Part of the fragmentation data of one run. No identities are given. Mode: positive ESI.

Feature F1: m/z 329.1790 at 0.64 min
120.081:100 166.085:50 230.115:12 213.081:10 107.051:4 121.084:4 167.090:4 176.014:4 215.142:3 231.108:3 93.071:3 196.055:3 178.118:3 256.967:3 103.053:3 70.064:3 228.064:3 302.053:3 110.997:3 257.171:3 131.048:2 162.086:2 123.994:2

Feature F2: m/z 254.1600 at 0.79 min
195.112:100 167.117:25 125.072:20 98.060:13 196.114:8 198.930:6 254.158:6 194.130:6 154.075:5 234.946:5 236.957:4 115.049:3 70.069:3 228.999:3 238.116:3 120.080:3 126.075:3 84.076:3 165.066:2 216.960:2 168.122:2

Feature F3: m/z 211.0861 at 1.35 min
211.084:100 168.069:40 183.085:24 197.069:16 196.061:15 110.067:13 181.072:11 132.079:9 138.964:8 154.074:8 184.088:8 193.061:8 100.003:7 122.947:7 203.106:7 162.103:7 182.079:7 166.959:6 175.956:6

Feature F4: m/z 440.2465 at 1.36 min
244.126:100 169.136:29 230.116:18 136.079:18 203.115:15 198.122:14 217.082:13 245.132:13 320.115:12 204.125:11 185.162:10 226.106:9 290.889:9 227.109:8 149.082:7 228.113:7 289.088:7 343.192:6 147.086:5

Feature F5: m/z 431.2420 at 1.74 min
188.070:100 217.118:59 146.061:33 205.097:15 144.082:14 187.145:11 332.148:10 86.096:10 218.123:9 244.127:7 70.067:7 159.092:7 199.101:6 206.096:6 189.072:5 181.091:5 142.063:5 215.139:4 186.122:4 102.072:4 184.053:4 153.101:3 175.119:3 226.115:3 170.053:3 137.069:3 207.049:3 155.087:3

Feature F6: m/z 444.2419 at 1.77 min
230.115:100 215.139:97 184.106:52 140.067:32 213.089:32 70.066:29 185.090:26 188.073:20 227.102:19 244.128:18 232.116:15 141.076:15 231.112:14 157.094:14 212.109:14 202.118:14 264.138:14 245.128:13 217.120:12 147.076:11 216.142:11 393.183:11 305.673:10 234.062:10 86.097:9 74.058:8 205.091:8 252.086:8

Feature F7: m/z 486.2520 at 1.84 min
245.113:100 131.113:25 246.122:23 147.079:19 244.130:19 242.153:18 86.099:14 132.112:13 226.144:13 214.153:12 199.074:12 85.043:11 228.103:11 341.179:11 85.085:11 133.055:10 297.261:10 251.126:10 142.115:9 217.101:9 241.083:9 247.107:9 363.167:9 223.077:9 227.094:9 252.124:9 264.128:9 359.028:9

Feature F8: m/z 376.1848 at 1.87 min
312.192:100 239.139:56 229.152:48 294.182:33 181.094:23 153.101:22 125.070:14 240.137:14 220.145:12 70.067:12 267.141:12 313.186:11 217.105:10 183.071:9 211.139:9 120.048:9 263.089:7 151.089:7 359.151:7 266.152:7 182.098:7 221.130:6 155.079:6 248.175:6 314.172:6 268.164:5 84.041:5 218.082:5

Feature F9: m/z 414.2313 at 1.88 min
244.128:100 213.120:54 147.076:32 245.127:22 116.063:16 171.148:14 243.070:10 197.122:10 199.134:10 155.087:10 289.120:10 166.087:9 242.087:9 229.154:8 283.125:8 368.115:8 195.092:8 192.060:8 404.192:8 148.072:7 190.051:7 203.096:7 217.120:7 376.379:7 211.090:7 231.050:7 370.136:7 143.127:7

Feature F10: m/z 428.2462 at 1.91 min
244.129:100 147.077:41 227.100:16 157.132:13 70.068:8 314.169:6 130.055:5 245.131:5 155.072:4 198.124:4 183.149:3 301.884:3 355.182:3 148.077:3 233.078:3 217.115:3 298.136:3 315.169:3 357.215:3 198.931:3 184.114:3 246.133:3 269.103:3 209.099:3 288.080:3 86.104:3 185.133:3 80.047:3

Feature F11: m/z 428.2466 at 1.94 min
244.129:100 217.116:31 314.170:29 147.078:27 245.131:25 86.099:22 183.146:15 70.065:11 198.129:10 227.106:10 233.072:9 155.111:9 184.152:7 222.098:6 247.082:6 130.048:6 195.119:6 199.102:6 194.079:6 235.029:6 125.104:6 189.059:6 230.111:5 148.076:5 157.130:5 291.118:5 212.087:5 180.087:5

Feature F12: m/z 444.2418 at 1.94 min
244.132:100 227.102:99 230.115:88 169.135:54 147.075:47 231.105:45 197.129:42 173.127:34 86.098:32 130.050:20 213.094:16 228.107:14 70.072:13 198.127:13 233.069:13 245.130:13 170.133:11 185.167:11 186.170:11 199.114:10 326.161:10 116.072:9 185.095:9 229.126:9 352.700:8 356.722:8 156.129:7 366.101:7

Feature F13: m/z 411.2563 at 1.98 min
213.124:100 244.128:25 214.123:21 171.147:11 199.138:10 147.076:9 70.066:7 116.072:7 115.090:4 143.120:4 72.081:4 141.102:4 215.129:4 227.101:3 172.151:3 211.104:3 248.125:2 253.140:2 266.111:2 329.107:2 136.063:2 158.095:2 167.990:2 154.073:2 198.122:2

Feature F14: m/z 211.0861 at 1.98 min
211.084:100 168.068:51 196.061:45 183.092:36 197.065:11 120.080:11 169.072:8 110.066:8 113.028:8 114.094:8 167.099:6 164.056:5 154.073:5 194.986:4 208.980:4 165.144:4 166.137:4

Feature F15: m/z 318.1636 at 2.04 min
300.170:100 227.117:43 255.112:23 244.169:20 228.123:19 301.165:19 120.082:16 181.097:15 153.100:15 70.068:14 173.118:13 147.110:11 123.116:11 217.128:11 125.073:10 84.081:10 204.114:9 155.083:8 130.070:8 200.125:8 71.065:6 116.072:6 124.122:6 165.086:6 136.079:5 218.123:5 235.097:5 269.113:5

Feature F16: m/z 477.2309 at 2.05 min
229.153:100 214.055:32 151.062:25 249.091:23 150.055:17 157.099:16 124.037:11 217.115:11 152.065:9 211.141:8 255.091:8 168.066:7 201.119:6 230.151:6 325.168:6 215.099:6 132.093:6 237.113:6 369.214:6 301.087:6 326.349:6 140.138:5 251.085:5 261.117:5 312.182:5 244.164:5 185.092:5 247.074:5

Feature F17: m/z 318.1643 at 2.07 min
300.169:100 227.120:44 181.096:23 147.113:21 70.066:20 255.112:19 125.071:19 120.080:19 217.132:14 301.176:14 153.101:14 244.165:14 203.115:13 130.082:12 254.133:7 302.178:7 84.084:7 199.122:6 284.154:6 283.114:5 310.158:5 282.165:5 174.078:5 228.121:5 182.089:5 131.054:5 201.118:4 110.099:4

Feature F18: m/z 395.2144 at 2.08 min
155.091:100 110.072:78 266.124:74 217.117:62 249.101:43 221.101:24 328.146:22 267.128:22 322.178:18 346.157:18 70.065:18 363.172:18 156.090:18 235.117:15 168.092:15 84.077:13 199.111:13 345.169:13 314.171:9 284.138:9 220.117:8 172.113:8 276.165:8 207.103:7 213.125:7 163.103:7 201.121:7 209.096:7

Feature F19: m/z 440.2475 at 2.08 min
212.104:100 184.108:57 229.157:44 211.143:37 196.061:33 327.164:25 183.149:24 167.082:23 195.072:21 213.102:21 230.115:21 310.141:17 116.065:17 309.145:14 286.167:11 125.076:10 328.169:10 326.187:10 70.067:9 185.097:9 244.133:9 267.137:8 171.077:7 312.013:6 307.195:6 87.077:5 159.066:5 256.141:5

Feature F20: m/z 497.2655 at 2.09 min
230.114:100 155.082:85 226.152:29 213.086:28 127.081:24 231.113:23 211.141:20 259.114:20 261.133:19 223.144:15 250.157:15 156.083:14 382.065:14 313.670:13 70.068:12 164.097:12 312.181:12 476.201:12 171.111:12 364.176:12 402.196:12 221.111:12 244.155:12 249.095:11 255.111:11 86.102:11 107.051:11 187.119:11

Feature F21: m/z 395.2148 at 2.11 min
110.072:100 266.126:84 155.091:68 217.119:62 249.098:31 70.067:25 208.105:23 176.086:18 314.167:17 221.107:16 111.073:15 363.176:13 211.144:12 267.124:12 126.062:11 207.123:10 181.105:10 339.201:10 238.124:10 83.063:10 346.143:9 248.125:9 223.163:9 233.115:9 245.112:9 226.129:9 130.057:8 199.111:8

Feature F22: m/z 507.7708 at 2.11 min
217.117:100 314.171:71 110.072:55 237.119:39 474.215:38 266.123:36 345.170:21 183.146:20 363.178:18 191.084:16 346.153:16 218.120:16 491.241:15 197.126:15 208.110:15 476.250:13 159.090:12 473.228:11 315.174:10 342.186:10 155.093:9 337.199:9 248.115:9 238.131:9 475.222:8 231.098:8 366.186:8 181.095:8

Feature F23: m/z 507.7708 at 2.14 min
217.118:100 314.172:51 474.213:27 266.125:27 346.152:26 363.177:25 208.108:24 345.165:18 191.083:15 110.073:14 155.093:14 315.171:14 328.683:14 235.114:13 181.097:12 318.155:11 249.101:11 491.238:10 209.095:10 302.160:9 237.114:9 473.223:8 70.067:8 446.220:8 218.120:7 213.123:7 252.144:7 300.145:7

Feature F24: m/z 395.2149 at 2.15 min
110.072:100 155.090:91 266.125:54 249.097:45 217.118:40 363.178:26 328.142:21 267.123:19 70.066:18 199.106:17 334.182:17 231.088:16 245.124:16 206.133:15 314.163:15 124.059:15 248.111:14 321.188:14 221.101:13 244.165:13 212.152:12 252.147:11 302.161:11 130.072:10 211.151:10 265.051:10 207.065:10 355.387:10

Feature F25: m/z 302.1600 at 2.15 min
169.134:100 233.127:68 197.130:64 70.067:57 147.079:54 227.095:49 244.128:44 130.050:38 136.076:34 235.087:26 261.121:20 151.124:19 121.076:19 137.072:18 73.083:15 143.112:15 98.062:15 236.134:14 195.164:13 72.083:12 234.128:12 122.074:11 164.113:11 170.141:11 262.128:11 94.033:11 107.044:11 169.011:11

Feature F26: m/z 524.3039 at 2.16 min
314.171:100 217.117:54 244.129:30 211.141:17 315.177:14 218.120:11 184.150:9 341.220:9 183.147:9 147.080:9 195.114:9 169.132:8 70.069:7 353.215:7 236.125:6 312.182:6 199.111:6 143.120:6 158.143:6 74.062:5 132.108:5 134.966:5 318.100:5 157.102:5 213.126:5 219.116:5 262.117:5 373.122:5

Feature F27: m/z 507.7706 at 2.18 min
217.117:100 314.170:70 363.176:38 266.128:36 191.079:32 474.215:30 155.092:27 345.168:27 110.071:23 208.108:19 328.173:18 346.156:18 315.172:16 213.124:16 491.233:16 101.070:15 473.232:15 235.115:15 446.215:14 218.119:14 238.126:14 181.094:13 70.067:12 209.097:12 300.139:12 248.115:11 476.256:11 364.176:11

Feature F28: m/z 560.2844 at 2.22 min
217.118:100 231.098:72 245.118:69 263.139:38 203.099:36 244.123:32 169.097:26 360.192:21 392.172:16 361.177:15 141.098:15 229.152:15 307.123:14 218.121:14 336.183:12 225.100:12 411.658:12 560.277:12 387.666:12 308.129:11 201.082:11 230.146:11 246.113:11 101.070:11 142.077:11 354.209:11 70.058:10 171.144:10

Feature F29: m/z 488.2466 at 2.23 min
217.134:100 245.117:84 244.130:71 341.185:57 120.080:46 246.124:24 218.132:19 269.124:19 254.146:17 147.072:16 243.070:14 233.134:12 342.176:12 155.079:12 181.099:12 301.142:12 198.140:11 195.110:10 229.139:10 261.091:10 98.061:10 115.086:10 230.130:10 240.134:10 252.157:10 129.099:10 130.048:10 189.103:10

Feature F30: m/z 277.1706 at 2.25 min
183.148:100 211.142:84 169.135:46 147.074:40 86.096:38 70.068:36 227.101:34 84.046:24 244.125:22 194.134:17 151.123:16 197.131:11 212.151:10 264.208:9 181.103:8 184.157:8 230.130:8 262.164:7 71.068:7 130.054:7 181.039:6 193.128:6 213.035:6 85.020:6 165.134:6 87.095:6 156.073:6 175.989:6

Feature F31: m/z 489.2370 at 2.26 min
245.116:100 217.135:47 244.129:38 341.180:28 227.105:21 120.086:19 147.075:14 183.147:13 218.140:13 246.120:12 70.064:10 256.120:8 124.037:7 173.126:7 228.152:7 195.113:7 374.206:7 181.134:7 261.131:7 183.078:6 185.049:6 238.122:6 282.182:6 230.120:6 319.203:6 216.153:6 229.154:6 233.134:5

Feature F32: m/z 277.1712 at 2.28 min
211.143:100 183.148:67 70.068:59 86.096:28 130.050:27 244.124:21 264.202:18 84.045:17 133.099:17 139.031:14 167.148:13 169.130:13 224.097:13 137.077:12 250.086:12 138.019:12 98.062:11 147.074:11 197.049:11 68.051:11 184.142:11 214.171:11 158.062:10 151.128:10 154.073:10 268.090:10 121.074:10 102.072:9

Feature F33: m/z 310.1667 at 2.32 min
244.167:100 147.114:84 217.132:37 104.052:31 120.081:27 245.139:19 71.070:14 158.035:14 195.101:14 254.108:14 112.114:13 192.068:13 263.134:13 101.108:11 136.072:11 243.120:11 286.028:11 131.091:11 186.100:11 191.045:10 146.086:10 171.144:10 257.100:10 102.975:9 132.086:9 301.098:9 114.073:9 209.127:9

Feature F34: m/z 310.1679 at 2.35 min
244.165:100 217.134:52 147.111:41 120.081:30 226.154:22 300.167:22 104.054:20 218.135:18 70.065:14 84.081:13 130.085:12 98.062:10 211.097:6 245.160:6 129.106:5 301.176:5 209.131:4 125.069:4 153.106:4 201.112:4 152.070:4 158.094:4 203.115:4 124.087:3 116.056:3 174.109:3 99.971:3 181.093:3

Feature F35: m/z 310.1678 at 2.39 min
244.167:100 217.134:33 147.114:32 120.080:23 130.088:16 84.081:16 104.053:15 226.153:13 300.174:11 70.067:11 129.105:7 209.125:7 245.163:6 227.142:6 301.169:5 71.069:4 121.090:4 153.097:3 154.105:3 255.110:3 163.086:3 102.085:3 148.075:3 82.055:2 105.049:2 90.040:2 142.883:2 150.064:2

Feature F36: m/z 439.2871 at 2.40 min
211.146:100 183.152:78 326.209:64 229.151:56 337.147:28 213.129:21 230.154:18 306.147:18 327.215:18 70.067:17 212.149:17 226.096:15 395.157:11 167.115:11 205.100:10 328.206:10 165.144:10 262.742:9 346.135:9 221.120:9 402.106:8 86.095:8 195.081:8 223.058:8 235.111:8 98.055:7 143.119:7 179.058:7

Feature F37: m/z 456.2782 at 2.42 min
242.146:100 226.120:74 357.211:70 243.136:65 198.124:58 197.130:42 263.141:41 211.141:36 244.128:33 169.135:29 245.125:27 115.090:24 340.180:23 337.145:22 358.209:22 260.171:19 132.100:19 215.145:19 227.103:17 360.204:16 341.180:15 356.158:14 70.066:13 246.140:13 389.086:13 396.247:12 294.181:12 296.163:12

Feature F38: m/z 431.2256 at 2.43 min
169.097:100 141.100:94 217.132:92 263.141:43 245.132:39 244.161:38 120.081:32 170.102:24 334.189:22 229.148:21 154.073:20 116.072:19 121.081:18 270.125:18 218.132:16 215.137:15 216.141:15 248.114:15 286.160:14 306.118:13 271.138:13 107.044:12 197.130:12 316.163:11 106.044:11 125.111:11 190.112:11 328.164:11

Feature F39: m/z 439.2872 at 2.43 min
211.143:100 229.153:94 183.146:86 326.206:61 327.214:26 70.065:25 213.119:14 116.067:13 86.094:11 120.080:10 307.145:8 323.087:8 212.155:8 87.101:8 230.155:8 184.079:8 123.052:7 212.087:7 259.086:7 184.151:7 127.087:7 198.167:7 365.137:6 367.089:6 227.117:6 284.102:6 115.090:6 130.050:6

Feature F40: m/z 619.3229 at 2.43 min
244.163:100 229.104:24 376.166:23 619.321:19 201.099:16 217.133:12 245.152:10 488.288:9 129.101:9 181.099:9 120.082:9 226.154:7 324.153:7 391.227:7 199.092:6 224.068:6 358.157:6 355.242:6 457.212:5 86.099:5 227.102:5 328.163:5 381.217:5 233.127:5 246.120:5 267.088:5 576.262:5 349.654:5

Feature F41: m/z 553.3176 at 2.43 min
229.154:100 212.102:31 211.143:28 309.144:26 267.132:19 440.248:18 292.121:15 343.193:13 195.073:13 183.152:12 325.195:12 167.080:11 245.111:11 231.110:10 441.259:7 239.140:6 184.112:6 132.094:6 423.219:6 200.137:6 263.134:6 326.185:5 327.172:5 230.139:5 358.722:5 240.148:4 362.062:4 360.826:4

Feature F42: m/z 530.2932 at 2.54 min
229.154:100 127.085:24 155.084:19 217.133:12 399.200:9 70.064:9 230.158:9 231.165:9 211.109:8 263.140:7 120.085:7 383.228:6 349.689:6 287.183:6 400.879:6 269.136:6 199.146:5 212.142:5 156.082:5 357.130:5 401.160:5 253.129:5 313.094:5 386.124:4 223.096:4 256.087:4 183.149:4 225.109:4

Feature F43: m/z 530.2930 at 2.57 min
229.154:100 155.079:31 217.132:18 230.156:14 383.229:13 284.138:12 245.131:12 127.085:12 120.087:8 130.062:7 286.180:7 244.124:5 274.147:5 278.149:5 219.068:5 332.108:5 513.254:5 144.074:5 339.690:5 339.244:5 86.093:4 110.072:4 199.191:4 268.163:4 228.122:4 302.145:4 335.194:4 517.871:4

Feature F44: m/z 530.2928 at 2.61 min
229.152:100 155.080:73 127.089:35 217.133:29 230.154:26 383.226:24 120.080:16 286.172:15 70.065:11 274.163:9 245.122:9 459.983:8 165.062:7 256.140:7 397.162:7 373.171:7 141.098:7 241.156:7 71.049:6 193.094:6 273.144:6 159.082:6 285.156:6 87.083:6 214.150:6 284.125:6 300.142:6 95.055:6

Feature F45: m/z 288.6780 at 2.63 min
110.072:100 178.133:36 223.153:32 251.154:17 179.136:15 155.090:11 224.159:10 70.066:8 234.121:8 117.075:5 74.887:5 216.060:5 102.097:5 203.106:4 81.048:4 123.116:4 192.095:4 193.148:4 242.028:4 262.108:4 111.066:4 122.072:4 138.124:4 202.108:4 206.121:4 218.022:4 235.107:4 237.085:4

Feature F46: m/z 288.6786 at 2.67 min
110.072:100 223.157:62 178.133:59 116.070:25 251.148:22 111.074:12 224.158:11 179.135:11 86.096:9 70.066:6 206.127:6 234.126:5 219.125:4 280.867:4 74.975:4 181.110:4 95.059:4 157.134:3 249.135:3 69.064:3 138.064:3 200.083:3 125.062:3 145.073:3 150.135:3 187.101:3 97.071:3 122.072:3

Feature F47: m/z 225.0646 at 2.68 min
179.061:100 207.058:39 180.059:23 225.068:14 152.049:9 197.066:6 153.054:5 171.050:5 208.063:4 195.048:4 155.056:3 122.947:3 123.095:3 181.079:2 170.054:2

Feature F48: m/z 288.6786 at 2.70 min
110.072:100 223.155:73 178.133:60 251.151:28 116.070:19 206.127:14 224.152:9 179.135:7 123.060:6 70.066:5 207.137:5 111.075:5 155.092:4 86.096:4 87.071:4 93.044:4 83.059:4 181.115:4 193.130:4 215.049:4 107.064:4 158.054:3 188.105:3 126.054:3 138.065:3 152.094:3 269.030:3 69.054:3

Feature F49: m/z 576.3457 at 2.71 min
223.155:100 183.149:91 211.145:86 251.152:81 326.205:51 110.071:22 178.131:22 229.152:21 224.157:20 116.068:13 252.151:12 184.150:11 439.279:11 230.113:11 461.278:10 138.071:8 349.654:8 117.075:8 212.143:8 433.283:7 481.233:7 367.162:7 111.075:6 206.115:6 263.123:5 235.122:5 348.195:5 330.090:5

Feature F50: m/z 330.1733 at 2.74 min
270.158:100 217.129:94 169.097:91 298.156:57 141.101:44 245.127:39 120.082:37 183.110:35 70.066:31 152.089:24 227.103:22 123.096:21 102.055:20 200.110:19 307.167:18 98.058:14 72.084:14 124.094:13 206.105:13 84.042:13 85.032:13 205.082:13 224.040:12 280.168:11 328.113:11 136.012:10 166.062:10 121.088:10

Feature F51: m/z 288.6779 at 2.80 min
110.073:100 223.155:58 178.131:33 116.067:18 251.151:16 86.098:12 206.125:12 194.114:10 181.107:8 95.059:7 70.064:6 224.157:6 183.141:5 166.062:5 83.068:4 276.090:4 111.071:4 114.046:4 138.004:4 221.168:4 235.019:4 98.061:4 140.078:4 209.164:4 68.051:4 97.073:4 132.056:4 186.056:4

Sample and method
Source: Pseudomonas aeruginosa
Instrument: microTOF LC
Extract: ethyl acetate/methanol
Strain: PA14
Genotype: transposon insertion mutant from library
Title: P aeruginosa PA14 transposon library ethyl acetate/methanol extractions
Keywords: proteomics
Accession: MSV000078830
